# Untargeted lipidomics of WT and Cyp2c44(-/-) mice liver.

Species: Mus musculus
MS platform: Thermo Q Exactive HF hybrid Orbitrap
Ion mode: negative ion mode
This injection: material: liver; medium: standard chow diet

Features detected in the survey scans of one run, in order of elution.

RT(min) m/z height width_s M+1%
6.13 311.1699 6.0e5 4 -
6.13 497.3859 5.7e5 9 -
6.13 950.4886 4.8e5 9 52
6.13 368.2807 4.7e5 4 -
6.13 641.4632 4.5e5 8 -
6.13 479.2798 4.5e5 4 -
6.13 389.1825 4.3e5 9 -
6.13 565.4112 4.2e5 8 -
6.13 521.4216 4.2e5 9 -
6.13 639.4477 4.2e5 7 -
6.13 599.4522 4.1e5 8 -
6.13 469.3174 3.9e5 5 -
6.13 433.2088 3.9e5 8 -
6.13 667.4786 3.8e5 8 -
6.13 842.4832 3.8e5 9 -
6.13 347.1717 3.7e5 8 -
6.13 347.1358 3.5e5 9 -
6.13 417.2141 3.5e5 9 -
6.13 357.1561 3.5e5 10 -
6.13 417.1776 3.5e5 8 -
6.13 309.1749 3.5e5 5 -
6.13 724.4057 3.4e5 8 -
6.13 527.4326 3.3e5 10 -
6.13 489.3079 3.3e5 8 -
6.13 840.4674 3.2e5 8 -
6.13 315.1818 3.2e5 8 -
6.13 391.1988 3.2e5 8 -
6.13 485.3126 3.1e5 5 -
6.13 669.4941 3.0e5 9 -
6.13 451.3435 2.8e5 8 -
6.13 557.4055 2.7e5 9 -
6.13 551.3964 2.7e5 10 -
6.13 385.1506 2.7e5 8 -
6.13 419.2293 2.7e5 8 -
6.13 507.3696 2.7e5 10 -
6.13 385.1880 2.6e5 9 -
6.13 455.3380 2.6e5 9 -
6.13 457.2080 2.6e5 9 -
6.13 413.1820 2.6e5 7 -
6.13 508.4083 2.6e5 8 -
6.13 693.4948 2.6e5 8 -
6.13 533.2608 2.5e5 10 -
6.13 627.4473 2.5e5 9 -
6.13 739.5368 2.5e5 9 -
6.13 443.2289 2.4e5 6 -
6.13 503.2506 2.4e5 8 -
6.13 505.2652 2.4e5 8 -
6.13 375.2029 2.4e5 10 -
6.13 385.2964 2.3e5 10 -
6.13 613.4678 2.3e5 10 -
6.13 341.1247 2.3e5 9 -
6.13 725.5212 2.3e5 12 -
6.13 884.4939 2.2e5 10 -
6.13 513.3805 2.2e5 7 -
6.13 415.1612 2.0e5 10 -
6.13 301.1668 2.0e5 10 -
6.13 405.2138 2.0e5 9 -
6.13 751.5374 2.0e5 11 -
6.13 571.4211 1.9e5 8 -
6.13 399.1664 1.9e5 8 -
6.13 637.4327 1.8e5 9 -
6.14 511.4008 1.2e6 10 37
6.14 551.4326 1.1e6 9 36
6.14 754.3916 1.1e6 5 60
6.14 581.4428 1.1e6 9 32
6.14 523.4011 1.0e6 9 36
6.14 509.3854 1.0e6 8 43
6.14 565.4473 8.7e5 10 29
6.14 537.4168 8.4e5 8 -
6.14 569.4422 8.3e5 8 30
6.14 609.4735 7.9e5 9 52
6.14 345.1564 7.5e5 8 -
6.14 541.4117 7.0e5 9 -
6.14 597.4377 6.8e5 9 40
6.14 379.3225 6.8e5 5 -
6.14 483.3697 6.5e5 9 47
6.14 465.3586 6.1e5 8 -
6.14 375.1672 6.0e5 8 -
6.14 625.4686 5.9e5 9 -
6.14 497.4220 5.9e5 10 47
6.14 526.4201 5.8e5 10 -
6.14 490.0718 5.8e5 4 -
6.14 387.2030 5.8e5 8 -
6.14 535.4372 5.7e5 10 53
6.14 293.1799 5.6e5 5 -
6.14 331.1402 5.6e5 9 -
6.14 553.4120 5.6e5 8 -
6.14 473.2832 5.5e5 8 -
6.14 549.4167 5.5e5 8 40
6.14 539.3965 5.4e5 10 38
6.14 303.1091 5.3e5 10 -
6.14 632.3570 5.2e5 9 -
6.14 513.4167 5.2e5 10 41
6.14 419.1928 5.1e5 8 -
6.14 681.4945 4.9e5 9 40
6.14 637.4684 4.8e5 10 -
6.14 359.1718 4.7e5 10 -
6.14 650.3680 4.7e5 6 -
6.14 579.4273 4.6e5 9 -
6.14 329.1612 4.6e5 10 -
6.14 285.0984 4.6e5 8 -
6.14 627.4839 4.4e5 9 39
6.14 461.2401 4.2e5 8 -
6.14 537.4525 4.2e5 9 -
6.14 519.4052 4.1e5 7 -
6.14 343.1406 4.0e5 9 -
6.14 653.4633 4.0e5 9 -
6.14 445.2450 4.0e5 8 -
6.14 361.1516 4.0e5 9 -
6.14 469.3537 4.0e5 8 -
6.14 429.2130 4.0e5 8 -
6.14 555.4271 4.0e5 8 -
6.14 301.0937 3.9e5 7 -
6.14 367.2862 3.9e5 10 -
6.14 201.0771 3.8e5 37 -
6.14 227.0928 3.8e5 10 -
6.14 261.0981 3.8e5 8 -
6.14 477.2343 3.8e5 8 -
6.14 651.4840 3.7e5 10 -
6.14 523.4366 3.6e5 9 -
6.14 289.0937 3.6e5 8 -
6.14 447.2242 3.6e5 9 -
6.14 488.0745 3.5e5 4 -
6.14 401.1827 3.5e5 9 -
6.14 431.1930 3.5e5 9 -
6.14 475.2191 3.5e5 7 -
6.14 299.9197 3.4e5 4 -
6.14 609.4374 3.4e5 10 -
6.14 663.4834 3.4e5 8 -
6.14 403.1611 3.3e5 9 -
6.14 472.1564 3.3e5 7 -
6.14 447.1879 3.2e5 8 -
6.14 697.5256 3.1e5 10 -
6.14 359.1355 3.1e5 8 -
6.14 596.4616 3.1e5 9 -
6.14 640.4871 3.0e5 9 -
6.14 641.4986 3.0e5 9 -
6.14 271.0825 3.0e5 8 -
6.14 229.0719 3.0e5 9 -
6.14 563.4316 3.0e5 8 -
6.14 385.2610 2.9e5 6 -
6.14 581.4057 2.9e5 8 -
6.14 315.1095 2.9e5 9 -
6.14 387.1672 2.9e5 10 -
6.14 331.1769 2.9e5 9 -
6.14 585.4370 2.9e5 9 -
6.14 489.2703 2.9e5 8 -
6.14 535.4010 2.8e5 8 -
6.14 688.3830 2.8e5 6 -
6.14 431.2295 2.8e5 10 -
6.14 435.1882 2.8e5 9 -
6.14 711.5053 2.8e5 9 -
6.14 914.5426 2.8e5 23 -
6.14 405.1774 2.7e5 8 -
6.14 443.1545 2.7e5 8 -
6.14 355.1406 2.7e5 8 -
6.14 333.1202 2.7e5 10 -
6.14 333.1559 2.6e5 10 -
6.14 613.4320 2.6e5 9 -
6.14 241.0721 2.6e5 9 -
6.14 247.0826 2.6e5 10 -
6.14 517.2658 2.6e5 5 -
6.14 299.1869 2.6e5 10 -
6.14 245.0670 2.6e5 8 -
6.14 685.5256 2.6e5 9 -
6.14 357.1925 2.5e5 9 -
6.14 203.0565 2.5e5 9 -
6.14 555.4629 2.5e5 9 -
6.14 425.2923 2.4e5 7 -
6.14 313.1666 2.4e5 10 -
6.14 671.4719 2.4e5 8 -
6.14 371.1355 2.4e5 4 -
6.14 473.2396 2.4e5 9 -
6.14 369.1558 2.4e5 10 -
6.14 755.5336 2.3e5 8 -
6.14 377.1825 2.2e5 9 -
6.14 413.3279 2.2e5 9 -
6.14 824.4734 2.2e5 11 -
6.14 679.4795 2.1e5 11 -
6.14 767.5329 2.1e5 9 -
6.14 713.5208 2.1e5 10 -
6.14 709.4897 2.1e5 10 -
6.14 737.5216 2.1e5 11 -
6.14 665.4640 2.0e5 9 -
6.14 537.3804 2.0e5 10 -
6.14 637.5038 2.0e5 9 -
6.14 345.1193 2.0e5 9 -
6.14 461.2036 1.9e5 8 -
6.14 499.4025 1.8e5 8 -
6.14 543.4278 1.8e5 9 -
6.14 585.4723 1.8e5 11 -
6.16 245.1032 1.1e6 9 -
6.16 231.0876 9.6e5 9 -
6.16 567.4270 9.0e5 10 -
6.16 283.1919 8.1e5 9 -
6.16 479.4109 7.6e5 8 32
6.16 481.4265 7.6e5 9 48
6.16 399.2757 7.4e5 8 -
6.16 460.3648 7.0e5 4 -
6.16 583.4579 6.5e5 9 -
6.16 425.3644 6.2e5 10 -
6.16 287.1143 6.0e5 10 -
6.16 315.1460 5.4e5 9 -
6.16 214.9693 5.2e5 9 -
6.16 403.1979 4.8e5 9 -
6.16 301.1299 4.5e5 11 -
6.16 395.3168 4.5e5 7 -
6.16 255.0878 4.0e5 9 -
6.16 299.1142 3.8e5 11 -
6.16 665.4994 3.7e5 9 -
6.16 317.1614 3.5e5 10 -
6.16 593.4429 3.4e5 10 -
6.16 259.0825 3.3e5 10 -
6.16 313.1305 3.2e5 9 -
6.16 371.1721 3.1e5 9 -
6.16 452.3838 2.8e5 8 -
6.16 679.5152 2.7e5 9 -
6.16 489.2346 2.3e5 9 -
6.16 501.3429 2.3e5 5 -
6.16 399.3117 2.2e5 9 -
6.16 389.1471 2.1e5 11 -
6.16 215.0564 1.8e5 11 -
6.16 247.1190 1.8e5 11 -
6.16 401.2916 1.8e5 11 -
6.16 608.4615 1.7e5 11 -
6.18 594.3784 5.6e5 5 -
6.18 437.2916 4.4e5 7 -
6.18 213.0772 3.1e5 12 -
6.18 243.1604 1.9e5 7 -
6.18 305.1249 1.7e5 11 -
6.18 201.1135 1.7e5 9 -
6.18 231.1240 1.5e5 6 -
6.20 360.2686 7.5e5 5 -
6.20 357.2657 4.3e5 5 -
6.20 370.2963 3.9e5 6 -
6.20 227.2021 2.7e5 5 -
6.20 239.0927 2.3e5 51 -
6.22 664.4011 1.0e6 6 39
6.22 352.2865 2.8e5 6 -
6.22 898.5487 1.3e5 5 -
6.26 383.3547 6.6e5 12 -
6.26 416.3176 6.4e5 5 28
6.26 670.3950 4.3e5 5 -
6.26 239.1292 1.2e5 5 -
6.28 1159.7135 2.6e5 5 -
6.28 223.1341 1.2e5 6 -
6.28 200.1197 1.1e5 6 -
6.30 568.6121 1.1e6 5 30
6.30 571.7425 9.7e5 4 -
6.30 568.1245 5.5e5 5 -
6.30 560.3297 4.7e5 5 -
6.30 568.0962 4.6e5 5 -
6.32 565.0096 1.0e6 6 -
6.34 301.9259 9.1e5 4 -
6.34 469.3535 5.8e5 7 -
6.34 299.2599 4.7e5 6 -
6.34 453.2864 4.3e5 6 -
6.34 299.2239 2.7e5 8 -
6.34 471.2239 1.7e5 15 -
6.36 553.4482 1.2e6 9 -
6.36 455.3751 9.7e5 7 36
6.36 583.4577 9.1e5 8 37
6.36 581.4423 8.9e5 8 -
6.36 537.4166 8.6e5 7 32
6.36 567.4272 7.6e5 8 -
6.36 595.4584 7.3e5 17 44
6.36 631.4739 6.5e5 4 -
6.36 881.4981 6.2e5 5 -
6.36 439.3439 5.7e5 7 -
6.36 611.4874 5.7e5 8 -
6.36 611.4536 5.6e5 8 41
6.36 523.4013 5.6e5 7 -
6.36 475.2916 5.4e5 5 -
6.36 265.1482 5.2e5 4 -
6.36 429.2864 4.6e5 4 -
6.36 441.3964 4.6e5 7 -
6.36 417.2139 4.4e5 7 -
6.36 660.3877 4.1e5 5 -
6.36 537.4528 4.0e5 7 -
6.36 483.3694 4.0e5 7 -
6.36 497.4227 4.0e5 7 -
6.36 512.4047 3.8e5 9 -
6.36 665.4995 3.8e5 8 -
6.36 527.3977 3.8e5 6 -
6.36 641.4979 3.6e5 7 -
6.36 553.4126 3.5e5 9 -
6.36 593.4434 3.4e5 7 -
6.36 549.4168 3.3e5 7 -
6.36 555.4276 3.3e5 7 -
6.36 515.3223 3.3e5 8 -
6.36 479.3751 3.1e5 7 -
6.36 626.4716 3.1e5 5 -
6.36 654.3790 3.1e5 4 -
6.36 595.4223 2.9e5 12 -
6.36 872.5300 2.6e5 7 -
6.36 203.0563 2.4e5 6 -
6.36 522.4252 2.3e5 12 -
6.36 311.2599 2.3e5 4 -
6.36 397.2968 2.3e5 9 -
6.36 269.1759 2.2e5 8 -
6.36 381.3016 2.1e5 7 -
6.36 571.4578 2.1e5 9 -
6.36 283.1555 2.0e5 9 -
6.36 246.1064 2.0e5 7 -
6.36 275.1502 1.9e5 7 -
6.36 682.4987 1.8e5 9 -
6.36 580.4665 1.7e5 7 -
6.36 233.1031 1.7e5 13 -
6.36 399.2029 1.7e5 15 -
6.36 677.4995 1.6e5 10 -
6.36 696.5145 1.6e5 10 -
6.38 231.0875 1.0e6 8 -
6.38 582.3412 9.9e5 7 33
6.38 353.1435 8.9e5 4 -
6.38 215.0927 6.2e5 77 -
6.38 562.3154 6.0e5 3 -
6.38 527.4324 5.9e5 17 -
6.38 511.4370 5.3e5 8 -
6.38 621.4741 4.4e5 8 46
6.38 623.4532 3.8e5 17 -
6.38 275.1138 3.7e5 8 -
6.38 357.3017 3.6e5 8 -
6.38 343.2500 2.9e5 8 -
6.38 583.4220 2.7e5 8 -
6.38 739.5365 2.6e5 18 -
6.38 213.1135 2.4e5 17 -
6.38 663.4841 2.4e5 8 -
6.38 429.2129 2.2e5 6 -
6.38 405.2410 1.9e5 8 -
6.38 654.5034 1.7e5 9 -
6.38 225.1135 1.5e5 10 -
6.43 375.2549 4.7e5 5 -
6.43 283.2640 3.3e5 5 -
6.43 594.3036 3.2e5 5 -
6.43 914.5424 2.1e5 5 -
6.43 984.6118 1.7e5 5 -
6.47 427.2710 7.8e5 5 -
6.49 513.4168 7.6e5 6 -
6.49 858.4763 6.5e5 5 -
6.49 669.5309 6.1e5 4 -
6.49 627.4837 5.9e5 6 -
6.49 342.2476 5.6e5 9 -
6.49 441.3592 5.1e5 5 -
6.49 341.3066 5.0e5 6 -
6.49 333.1199 4.9e5 10 -
6.49 695.5104 4.4e5 8 -
6.49 429.2133 4.0e5 5 -
6.49 582.4456 3.8e5 8 -
6.49 713.5210 3.3e5 5 -
6.49 507.4414 2.8e5 18 -
6.49 753.5525 2.7e5 8 -
6.49 389.2188 2.7e5 13 -
6.49 415.1614 2.6e5 8 -
6.49 241.0722 2.2e5 19 -
6.49 291.1454 2.1e5 13 -
6.50 441.2863 1.2e6 4 -
6.50 535.4375 1.2e6 9 31
6.50 614.3462 1.1e6 4 -
6.50 499.3281 1.1e6 5 24
6.50 527.3232 1.1e6 5 28
6.50 551.4327 1.1e6 8 40
6.50 565.4474 1.1e6 8 29
6.50 475.2916 1.1e6 5 -
6.50 511.4012 1.0e6 8 -
6.50 483.4060 9.7e5 8 34
6.50 808.4783 9.6e5 5 39
6.50 265.1482 9.3e5 6 -
6.50 503.3236 9.3e5 5 -
6.50 467.3746 9.1e5 6 -
6.50 628.3620 8.9e5 4 -
6.50 327.2912 8.9e5 8 -
6.50 403.1980 8.7e5 5 -
6.50 539.4325 8.7e5 8 42
6.50 329.1613 8.6e5 8 -
6.50 576.3305 8.5e5 3 -
6.50 493.3903 8.4e5 14 32
6.50 413.2919 8.2e5 8 -
6.50 419.1935 8.1e5 6 -
6.50 375.1668 8.0e5 6 -
6.50 345.1560 7.8e5 8 -
6.50 515.3231 7.7e5 6 -
6.50 289.1297 7.6e5 8 -
6.50 331.1407 7.5e5 8 -
6.50 377.2731 7.4e5 5 -
6.50 317.1248 7.1e5 17 -
6.50 457.3181 7.0e5 5 -
6.50 623.4890 6.9e5 8 45
6.50 257.1034 6.7e5 20 -
6.50 315.1458 6.4e5 8 -
6.50 311.1697 6.3e5 4 -
6.50 497.4223 6.3e5 8 -
6.50 383.2812 6.3e5 10 -
6.50 625.4688 6.2e5 8 -
6.50 694.4295 6.2e5 4 -
6.50 639.4840 6.0e5 8 42
6.50 433.2086 5.8e5 6 -
6.50 359.1720 5.8e5 8 -
6.50 387.2035 5.8e5 6 -
6.50 579.4634 5.7e5 8 -
6.50 447.2984 5.6e5 5 -
